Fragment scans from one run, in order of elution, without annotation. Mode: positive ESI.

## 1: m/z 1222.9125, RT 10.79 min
441.1601 / 100

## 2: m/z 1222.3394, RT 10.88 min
441.1614 / 100, 755.3198 / 68

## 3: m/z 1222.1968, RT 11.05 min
312.1176 / 100, 1219.6301 / 88

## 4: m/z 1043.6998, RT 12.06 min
522.3553 / 100, 1043.7035 / 78, 184.0729 / 78, 104.1061 / 59, 504.3456 / 7,
258.1097 / 2

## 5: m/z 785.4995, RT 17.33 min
184.0729 / 100, 785.5021 / 52, 315.1053 / 23, 493.3865 / 11, 146.9815 / 7,
86.0957 / 5, 559.3099 / 4

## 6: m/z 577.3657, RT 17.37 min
160.0422 / 100, 217.0645 / 93, 577.3668 / 66, 220.0427 / 43, 335.1058 / 22,
114.0371 / 18, 202.0320 / 16, 91.0535 / 13, 176.0697 / 12, 76.0382 / 10,
143.0633 / 4

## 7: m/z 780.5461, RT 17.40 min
184.0729 / 100, 780.5519 / 24, 471.4055 / 10, 86.0955 / 8, 227.1994 / 5

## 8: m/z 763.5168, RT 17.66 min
184.0722 / 100, 293.1221 / 20, 209.1889 / 10, 129.0541 / 6, 86.0954 / 5

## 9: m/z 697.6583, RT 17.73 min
184.0727 / 100, 360.3230 / 41, 86.0955 / 5, 124.9990 / 4

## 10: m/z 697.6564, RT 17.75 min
184.0723 / 100, 360.3226 / 90, 86.0956 / 4

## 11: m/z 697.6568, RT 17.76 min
360.3228 / 100, 184.0726 / 89, 86.0953 / 4

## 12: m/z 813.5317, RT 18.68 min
184.0727 / 100, 813.5313 / 40, 315.1043 / 21, 521.4172 / 9, 811.6010 / 8,
86.0949 / 4

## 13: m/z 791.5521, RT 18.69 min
184.0725 / 100, 293.1229 / 12, 86.0954 / 6, 146.9813 / 5, 209.1886 / 3

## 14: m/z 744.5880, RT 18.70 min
184.0729 / 100, 744.5877 / 13, 86.0948 / 4

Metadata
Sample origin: Mus musculus
Acquired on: impact II
Study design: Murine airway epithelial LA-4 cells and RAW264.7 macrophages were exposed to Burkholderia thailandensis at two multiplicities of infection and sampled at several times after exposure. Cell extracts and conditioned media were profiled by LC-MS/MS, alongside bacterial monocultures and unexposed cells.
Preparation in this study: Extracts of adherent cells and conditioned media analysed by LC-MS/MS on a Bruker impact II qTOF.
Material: cells
Time: 24 h post exposure
Treatment: exposed to B. thailandensis
Strain: LA-4
Study: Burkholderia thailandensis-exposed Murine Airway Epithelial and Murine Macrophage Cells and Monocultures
